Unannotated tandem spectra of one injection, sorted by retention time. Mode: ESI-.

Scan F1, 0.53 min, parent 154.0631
(80.9656, 67%), (95.0442, 33%), (96.9648, 100%), (97.9622, 33%), (116.9384, 33%), (139.0460, 33%)

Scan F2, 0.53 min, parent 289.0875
(93.0358, 26%), (195.0456, 2%), (241.0717, 6%), (242.0676, 2%), (243.0831, 8%), (255.2299, 25%), (269.0633, 2%), (270.0715, 100%), (271.0746, 64%), (272.0819, 2%)

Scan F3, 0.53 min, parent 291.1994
(45.0001, 3%), (79.9560, 91%), (80.9656, 9%), (93.0398, 6%), (108.0181, 6%), (158.0405, 3%), (185.0224, 9%), (195.0358, 3%), (196.9084, 3%), (211.0402, 3%), (217.0573, 3%), (241.0565, 3%), (242.0720, 3%), (243.0677, 6%), (243.0831, 9%), (243.1006, 3%), (247.1683, 6%), (255.2255, 9%), (270.0715, 51%), (270.0923, 3%), (271.0769, 17%), (272.0842, 11%), (273.0724, 3%), (289.0853, 17%), (291.2035, 100%)

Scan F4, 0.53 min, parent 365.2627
(59.0127, 6%), (79.9560, 4%), (80.9631, 2%), (96.9621, 11%), (123.9964, 2%), (157.0687, 2%), (180.0524, 2%), (183.0115, 6%), (199.1686, 2%), (253.2449, 2%), (283.2617, 100%), (285.2375, 4%), (291.1939, 4%), (297.1441, 14%), (297.2047, 2%), (297.2434, 32%), (297.2822, 4%), (305.2131, 2%), (347.3128, 2%), (348.1172, 2%), (365.2619, 2%)

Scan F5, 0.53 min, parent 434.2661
(59.0159, 7%), (61.9852, 4%), (79.9560, 4%), (124.0137, 2%), (132.9944, 4%), (133.0057, 2%), (150.9984, 2%), (157.0000, 2%), (272.0772, 2%), (283.2617, 5%), (365.3425, 2%), (371.0585, 14%), (373.0587, 3%), (374.0500, 4%), (374.2430, 100%), (375.0290, 3%), (375.2440, 7%), (377.0262, 2%), (431.1577, 2%)

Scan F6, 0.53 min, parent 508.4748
(41.9970, 4%), (85.0038, 4%), (96.9634, 8%), (132.9944, 4%), (209.1827, 4%), (223.0058, 4%), (227.1989, 4%), (237.2170, 4%), (252.2196, 4%), (252.2397, 8%), (254.2432, 8%), (263.2180, 4%), (263.2317, 4%), (280.2639, 12%), (283.2617, 12%), (296.2510, 4%), (371.0504, 8%), (371.0693, 4%), (374.2430, 100%), (375.0371, 8%), (375.2440, 8%), (434.2296, 55%), (434.2706, 8%), (434.2881, 24%), (434.3057, 16%), (435.3195, 12%), (478.4521, 8%), (508.4699, 27%)

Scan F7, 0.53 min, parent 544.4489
(59.0148, 75%), (60.0143, 25%), (94.9237, 25%), (96.9565, 25%), (172.1413, 25%), (185.1467, 25%), (186.1479, 25%), (209.1827, 25%), (232.1734, 25%), (237.2191, 25%), (252.2330, 25%), (280.2592, 50%), (354.0383, 25%), (371.0585, 50%), (373.0723, 25%), (374.2403, 100%), (375.0208, 25%), (376.0228, 25%), (393.0503, 50%), (429.0071, 25%), (429.0362, 25%), (434.2354, 75%), (434.2910, 25%), (435.3077, 25%), (465.2818, 25%), (476.4411, 50%), (508.2545, 25%), (508.4510, 50%)

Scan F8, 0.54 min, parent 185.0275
(79.9597, 100%), (97.0671, 3%), (106.0453, 3%), (115.9284, 7%), (119.0521, 3%), (121.0675, 25%), (170.0054, 17%)

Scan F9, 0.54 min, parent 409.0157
(79.9546, 3%), (353.0497, 3%), (367.3591, 4%), (388.2506, 100%), (391.0020, 47%), (392.0057, 4%)

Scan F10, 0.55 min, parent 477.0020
(156.9998, 4%), (371.0553, 100%), (372.0682, 4%)

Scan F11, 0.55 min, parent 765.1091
(371.0553, 100%), (372.0628, 4%), (765.1114, 56%)

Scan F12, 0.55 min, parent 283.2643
(265.2573, 1%), (283.2636, 100%)

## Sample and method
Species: Homo sapiens
Instrument: ABI Sciex 6600 TripleTOF
Run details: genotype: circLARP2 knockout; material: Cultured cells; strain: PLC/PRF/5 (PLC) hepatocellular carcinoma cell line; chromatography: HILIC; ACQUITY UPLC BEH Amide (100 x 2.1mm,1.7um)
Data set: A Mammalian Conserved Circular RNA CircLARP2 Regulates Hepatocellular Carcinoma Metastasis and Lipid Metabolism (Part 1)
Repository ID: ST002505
